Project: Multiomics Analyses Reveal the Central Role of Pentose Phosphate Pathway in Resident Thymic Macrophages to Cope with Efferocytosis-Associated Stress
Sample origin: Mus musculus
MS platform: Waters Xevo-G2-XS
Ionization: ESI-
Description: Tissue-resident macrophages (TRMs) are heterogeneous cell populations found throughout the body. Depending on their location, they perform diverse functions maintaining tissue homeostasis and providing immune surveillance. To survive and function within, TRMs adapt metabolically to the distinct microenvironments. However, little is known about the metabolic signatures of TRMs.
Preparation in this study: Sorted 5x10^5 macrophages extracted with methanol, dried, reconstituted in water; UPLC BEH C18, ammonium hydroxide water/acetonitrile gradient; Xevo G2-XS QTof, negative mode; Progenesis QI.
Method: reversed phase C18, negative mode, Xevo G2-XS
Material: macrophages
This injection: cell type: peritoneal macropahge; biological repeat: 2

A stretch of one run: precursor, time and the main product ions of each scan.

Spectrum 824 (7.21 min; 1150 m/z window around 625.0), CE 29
76.97[15]; 99.93[28]; 115.92[15]; 116.93[73]; 136.95[28]; 154.95[22]; 154.96[27]; 159.89[100]; 160.89[19]; 176.90[20]; 177.90[46]; 178.91[39]; 196.92[58]; 214.93[45]; 218.90[28]; 236.91[17]; 274.89[49]

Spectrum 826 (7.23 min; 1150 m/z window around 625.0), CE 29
76.97[13]; 99.93[31]; 115.92[13]; 116.93[74]; 136.95[28]; 154.96[25]; 159.89[100]; 160.89[19]; 176.90[22]; 177.90[55]; 178.90[35]; 196.90[21]; 196.92[74]; 214.93[47]; 218.90[32]; 236.91[13]; 236.91[13]; 274.89[53]

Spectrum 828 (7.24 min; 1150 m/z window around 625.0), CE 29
76.97[13]; 99.93[23]; 115.92[11]; 116.93[67]; 136.95[29]; 154.95[20]; 154.96[25]; 159.89[100]; 160.89[12]; 176.89[17]; 177.90[49]; 178.90[31]; 196.92[61]; 214.92[41]; 218.90[25]; 236.91[13]; 274.89[45]

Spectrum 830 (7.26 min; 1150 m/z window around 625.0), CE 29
76.97[12]; 99.93[28]; 115.92[12]; 116.93[73]; 136.95[32]; 154.95[19]; 154.96[27]; 159.89[100]; 160.89[16]; 176.89[19]; 177.90[47]; 178.90[39]; 188.94[13]; 196.92[59]; 214.93[42]; 218.90[27]; 236.91[12]; 274.89[44]

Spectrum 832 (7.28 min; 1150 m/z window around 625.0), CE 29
76.97[12]; 99.93[24]; 115.92[12]; 116.93[71]; 136.95[27]; 154.96[26]; 159.89[100]; 160.89[14]; 160.89[18]; 176.90[18]; 177.90[47]; 178.90[32]; 196.92[61]; 214.93[42]; 218.90[25]; 236.91[15]; 274.89[49]

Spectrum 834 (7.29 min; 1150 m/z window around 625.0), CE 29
99.93[27]; 116.93[77]; 136.95[29]; 154.96[29]; 159.89[100]; 160.89[16]; 160.90[18]; 176.89[18]; 177.90[53]; 178.90[39]; 196.92[67]; 214.92[45]; 218.90[28]; 274.89[46]; 276.89[13]

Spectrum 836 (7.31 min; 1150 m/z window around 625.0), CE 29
76.97[14]; 99.93[26]; 115.92[12]; 116.93[67]; 136.95[26]; 154.96[24]; 159.89[100]; 160.89[15]; 176.90[15]; 177.90[47]; 178.91[34]; 196.91[53]; 214.93[36]; 218.90[29]; 236.91[12]; 274.89[43]; 276.89[11]; 296.88[11]

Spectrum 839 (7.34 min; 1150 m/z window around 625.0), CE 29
76.97[13]; 99.93[29]; 115.92[11]; 116.93[77]; 136.95[27]; 136.95[26]; 154.96[27]; 159.89[100]; 160.89[19]; 176.89[23]; 177.90[54]; 178.90[41]; 196.91[66]; 214.92[42]; 218.90[30]; 236.91[15]; 274.89[43]

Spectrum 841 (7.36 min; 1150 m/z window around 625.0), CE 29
76.97[13]; 99.93[26]; 115.92[13]; 116.93[64]; 136.95[30]; 154.96[22]; 159.89[100]; 160.89[15]; 176.89[21]; 177.90[46]; 178.90[30]; 196.92[54]; 214.92[43]; 218.90[26]; 236.91[12]; 236.91[13]; 274.89[46]; 296.87[11]

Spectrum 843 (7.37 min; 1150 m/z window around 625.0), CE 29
76.97[12]; 99.93[26]; 115.92[15]; 116.93[64]; 136.95[27]; 154.96[24]; 159.89[100]; 160.89[18]; 176.90[16]; 177.90[43]; 178.90[29]; 196.92[52]; 214.93[44]; 218.90[23]; 274.89[41]; 276.89[11]

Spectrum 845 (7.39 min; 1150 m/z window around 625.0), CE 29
76.97[13]; 99.93[28]; 115.92[11]; 116.93[66]; 136.95[29]; 154.95[19]; 154.96[26]; 159.89[100]; 160.89[17]; 176.89[25]; 177.90[57]; 178.91[37]; 196.91[59]; 214.92[38]; 218.90[28]; 236.91[12]; 274.89[44]; 296.88[11]

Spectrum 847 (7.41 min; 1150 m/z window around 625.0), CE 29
76.97[15]; 99.93[24]; 115.92[12]; 116.93[77]; 136.95[31]; 154.95[21]; 154.96[27]; 159.89[100]; 160.89[17]; 161.89[11]; 176.89[20]; 176.90[18]; 177.90[51]; 178.90[38]; 196.91[58]; 214.92[45]; 218.90[24]; 274.89[42]; 296.87[13]
